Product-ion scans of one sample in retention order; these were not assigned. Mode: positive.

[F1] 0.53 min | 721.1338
strong (>30%): 100.112 622.026
medium (5-30%): 101.113 162.051 242.103 408.001 476.003 491.926 526.284 538.026 541.901 547.965 623.034 627.843

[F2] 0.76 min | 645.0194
strong (>30%): 214.864 421.052 524.955 645.010
medium (5-30%): 149.070 304.165 366.984 456.911 475.911 476.020 484.451 573.082 622.032 641.507

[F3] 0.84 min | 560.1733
strong (>30%): 202.051
medium (5-30%): 122.096 203.058 220.061 372.109 381.107 479.004
weak (<5%): 157.057 240.017 260.939 328.982 416.146 428.012 496.915

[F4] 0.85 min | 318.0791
strong (>30%): 149.060 150.062 272.048 290.059 295.061
medium (5-30%): 165.993 172.041 189.970 213.069 252.027 254.040 293.039 311.036 313.080

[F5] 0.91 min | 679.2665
strong (>30%): 365.140
medium (5-30%): 232.941 337.102 338.101 339.026 351.026 365.103 366.144 367.131 373.947 445.874 618.105 622.032 631.989

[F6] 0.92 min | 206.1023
strong (>30%): 146.059 188.071
medium (5-30%): 118.066 132.087 144.080 159.092 189.073
weak (<5%): 105.029 111.987 178.989 197.011

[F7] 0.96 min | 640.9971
strong (>30%): 105.046 170.968 205.765 248.984 316.059 337.103 404.179 497.014 501.994 565.624 579.320 586.515 602.033 603.032

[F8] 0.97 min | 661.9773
strong (>30%): 622.031
medium (5-30%): 167.940 227.086 265.040 307.122 331.959 337.105 341.093 393.965 477.985 515.501 540.004 560.572 659.988

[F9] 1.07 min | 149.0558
strong (>30%): 105.034
medium (5-30%): 77.041 88.013 106.030 106.090 120.026 132.004 144.985

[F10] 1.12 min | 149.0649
strong (>30%): 105.033
medium (5-30%): 81.951 95.047 132.006 138.028 139.970
weak (<5%): 132.076

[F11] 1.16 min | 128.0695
strong (>30%): 128.069
medium (5-30%): 82.064 110.059 114.968

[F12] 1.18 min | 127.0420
strong (>30%): 84.959 127.040
medium (5-30%): 81.069 102.971 122.987
weak (<5%): 85.962 86.059 101.989 110.056

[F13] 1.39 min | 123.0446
strong (>30%): 123.046
medium (5-30%): 80.049 90.946 95.048 106.846 110.012

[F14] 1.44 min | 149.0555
strong (>30%): 105.034
medium (5-30%): 78.039 90.979 95.049 105.961 106.036 122.009 123.047 124.029 138.001 146.027

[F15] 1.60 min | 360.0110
strong (>30%): 163.075
medium (5-30%): 106.036 149.023 179.059 234.064 238.038 250.066 257.104 297.947 300.041 303.117 315.119 327.007 358.174

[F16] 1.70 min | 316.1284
strong (>30%): 149.059
medium (5-30%): 105.034 150.063

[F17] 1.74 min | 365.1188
strong (>30%): 159.098 167.079 208.063 212.999 215.028 236.124 246.142
medium (5-30%): 181.097 264.995 266.135 291.142 345.925 351.875 357.891

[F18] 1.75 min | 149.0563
strong (>30%): 149.059
medium (5-30%): 105.032
weak (<5%): 99.006 130.084 132.083 139.036 139.980

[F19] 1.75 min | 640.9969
strong (>30%): 246.921 331.186 337.099 397.958 424.924 516.003 520.988 540.546 546.004 552.845 602.025 602.096 603.037 638.973

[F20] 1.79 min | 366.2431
strong (>30%): 137.061 165.161 171.145 177.027 185.119 188.179 236.129 237.968 299.043 324.058 341.232 348.223 359.259
medium (5-30%): 218.110

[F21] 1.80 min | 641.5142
strong (>30%): 228.981 271.999 325.146 337.105 451.053 499.005 526.463 541.030 541.790 568.837 603.052 621.978 622.917 641.505

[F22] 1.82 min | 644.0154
strong (>30%): 644.008
medium (5-30%): 149.056 602.018 640.998
weak (<5%): 187.004 234.994 268.001 352.969 408.919 459.161 480.998 504.954 511.069 533.482

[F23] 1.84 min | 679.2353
strong (>30%): 337.098 365.135
medium (5-30%): 285.054 340.960 354.937 366.137 384.015 398.958 426.937 493.101 549.399 622.058 623.044 646.011

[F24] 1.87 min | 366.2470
strong (>30%): 137.060 236.130 237.131
medium (5-30%): 105.026 113.109 114.083 206.084 263.085 264.192 285.095 309.179 311.130 347.180 349.212

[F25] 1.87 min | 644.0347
strong (>30%): 304.034 308.995 344.844 391.979 432.977 460.557 481.003 508.394 509.788 538.012 602.080 641.002
medium (5-30%): 145.051 373.976

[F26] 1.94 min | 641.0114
strong (>30%): 331.184 337.106 527.729 534.956 584.119 599.965 602.025 603.021 623.898 641.006
medium (5-30%): 329.965 402.933 527.966 582.015

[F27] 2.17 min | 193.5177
strong (>30%): 135.046 146.060 147.063
medium (5-30%): 128.045 129.051 130.060 146.025 150.100 151.974 153.067 159.025 164.075 174.060 174.113

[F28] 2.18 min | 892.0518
strong (>30%): 271.033 622.030
medium (5-30%): 156.012 272.036 287.945 413.977 540.007 558.015 623.027
weak (<5%): 243.939 363.012 455.996 478.984 621.958

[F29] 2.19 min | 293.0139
strong (>30%): 293.016
medium (5-30%): 136.993 160.051 213.076 220.001 220.021 242.038 250.975 291.117 291.199
weak (<5%): 197.008 253.090 282.004 284.040

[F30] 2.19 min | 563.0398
strong (>30%): 293.016
medium (5-30%): 294.024 294.133 295.009 311.026 327.001 337.106 344.986 363.006 365.155 370.051 488.058 525.022 535.117

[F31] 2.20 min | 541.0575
strong (>30%): 156.012 271.031
medium (5-30%): 93.051 116.029 121.100 247.102 272.033 275.078 337.105 338.127 360.016 363.017 466.504 476.002

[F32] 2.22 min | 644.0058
strong (>30%): 644.013
medium (5-30%): 85.029 201.010 380.025 405.110 538.817 542.037 584.554 602.017 641.018
weak (<5%): 107.964 310.910 337.110 544.134

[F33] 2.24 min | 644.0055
strong (>30%): 644.008
medium (5-30%): 173.012 266.018 273.139 290.004 337.089 399.132 452.535 467.487 515.467 539.955 602.022 640.941 641.001

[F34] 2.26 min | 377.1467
strong (>30%): 243.087 377.142
medium (5-30%): 91.038 99.040 105.036 127.035 148.046 149.057 157.059 186.099 203.062 247.937 335.058 360.153

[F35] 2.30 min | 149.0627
strong (>30%): 149.060
medium (5-30%): 105.032
weak (<5%): 88.014 91.054 95.048 102.056 106.024 113.963 122.023 124.987 131.977 132.006 146.007

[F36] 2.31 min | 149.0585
strong (>30%): 149.060
medium (5-30%): 105.032 106.031
weak (<5%): 97.974 124.030 128.016 130.073 135.068 141.961

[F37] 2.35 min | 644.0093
strong (>30%): 644.009
medium (5-30%): 244.926 306.106 346.931 348.970 364.758 381.046 389.760 473.020 488.933 507.540 602.017 641.011 642.016

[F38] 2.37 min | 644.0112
strong (>30%): 644.010
medium (5-30%): 278.951 441.237 441.925 602.003 641.006 641.507 642.004
weak (<5%): 391.907 448.097 522.943 523.066 532.955 546.448

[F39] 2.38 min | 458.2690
strong (>30%): 206.118 458.266
medium (5-30%): 77.997 140.075 149.060 151.055 203.019 222.114 234.019 237.155 267.043 340.095 351.079 447.079

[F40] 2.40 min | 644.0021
strong (>30%): 227.063 247.031 257.067 273.145 285.063 293.010 335.946 336.877 384.904 415.695 456.896 585.120 641.014 641.479

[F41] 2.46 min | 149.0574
strong (>30%): 149.060
medium (5-30%): 105.032
weak (<5%): 81.033 90.901 106.040 115.888 123.028 130.971 133.020 134.930 143.004

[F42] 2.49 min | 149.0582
strong (>30%): 105.034 149.059
medium (5-30%): 132.003
weak (<5%): 105.013 124.992 131.088 132.103 140.950

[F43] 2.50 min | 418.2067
strong (>30%): 123.044 236.128 253.154 254.158 418.204
medium (5-30%): 137.061 165.054 166.894 222.148 237.131 247.999 305.048 320.864 333.402

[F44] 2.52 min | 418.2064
strong (>30%): 236.126 253.155 418.204
medium (5-30%): 123.024 123.044 163.073 165.055 235.143 254.154 291.126 299.032 307.078 316.828 329.047

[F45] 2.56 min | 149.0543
strong (>30%): 105.033
medium (5-30%): 78.999 84.046 87.046 117.052 121.025 122.020 123.971 130.088 137.010 139.981

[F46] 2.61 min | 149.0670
strong (>30%): 105.034 130.080
medium (5-30%): 77.039 86.061 126.015 130.039 132.004

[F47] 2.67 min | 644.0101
strong (>30%): 644.015
medium (5-30%): 135.009 163.055 327.996 338.988 376.910 396.884 419.114 464.901 504.595 551.370 557.897 602.018 637.000

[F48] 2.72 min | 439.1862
strong (>30%): 439.190
medium (5-30%): 147.041 201.053 229.053 256.056 291.068 323.095 358.043 394.162 421.351 421.970 422.164 437.152
weak (<5%): 152.108

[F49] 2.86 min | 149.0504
strong (>30%): 105.032
medium (5-30%): 79.054 99.005 104.058 106.037 107.952 108.005 122.023 125.027 126.961 127.990 130.067 132.000 138.028

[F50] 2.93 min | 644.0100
strong (>30%): 644.008
medium (5-30%): 232.111 315.983 338.106 381.454 517.083 640.998 641.506 642.319
weak (<5%): 157.102 176.048 343.095 549.000 602.015

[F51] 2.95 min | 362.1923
strong (>30%): 163.074 362.191
medium (5-30%): 112.007 163.025 164.078 222.932 237.081 300.980 308.099 312.975 313.112 316.925 319.166 349.001

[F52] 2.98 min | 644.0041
strong (>30%): 644.010
medium (5-30%): 150.056 254.924 277.004 298.163 319.052 335.045 337.110 356.057 440.154 528.028 553.881 596.203 641.250

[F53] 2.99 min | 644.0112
strong (>30%): 644.014
medium (5-30%): 259.042 324.975 327.004 337.090 343.843 370.083 483.491 500.544 529.078 544.864 549.943 577.825 641.019

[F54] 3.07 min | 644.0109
strong (>30%): 644.013
medium (5-30%): 204.944 233.082 426.081 445.062 457.777 503.606 524.646 531.865 535.033 567.020 583.854 631.975 642.348

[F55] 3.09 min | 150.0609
strong (>30%): 105.031 150.060
medium (5-30%): 99.001 105.060 105.857 121.011 132.002 134.944 143.995 147.926

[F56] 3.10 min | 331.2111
strong (>30%): 149.060 331.209
medium (5-30%): 329.202
weak (<5%): 99.055 120.080 281.002

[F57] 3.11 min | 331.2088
strong (>30%): 149.059 331.208
medium (5-30%): 105.033 150.065 329.194
weak (<5%): 315.118

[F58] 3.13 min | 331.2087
strong (>30%): 149.059 331.208
medium (5-30%): 105.034 150.064 329.194
weak (<5%): 130.933 315.129

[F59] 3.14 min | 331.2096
strong (>30%): 149.060 331.210
medium (5-30%): 105.032 150.064 329.192
weak (<5%): 260.051

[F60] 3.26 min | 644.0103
strong (>30%): 644.009
medium (5-30%): 133.087 267.236 283.001 332.146 337.122 432.866 506.487 562.031 568.085 569.939 602.023 622.042 640.997

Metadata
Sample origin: Homo sapiens
Acquired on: impact
Clinical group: healthy
Time: day 24
Extract: ethanol-water (9:1)
Method: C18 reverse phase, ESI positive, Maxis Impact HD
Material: feces
Title: Malawi Legume Study
MassIVE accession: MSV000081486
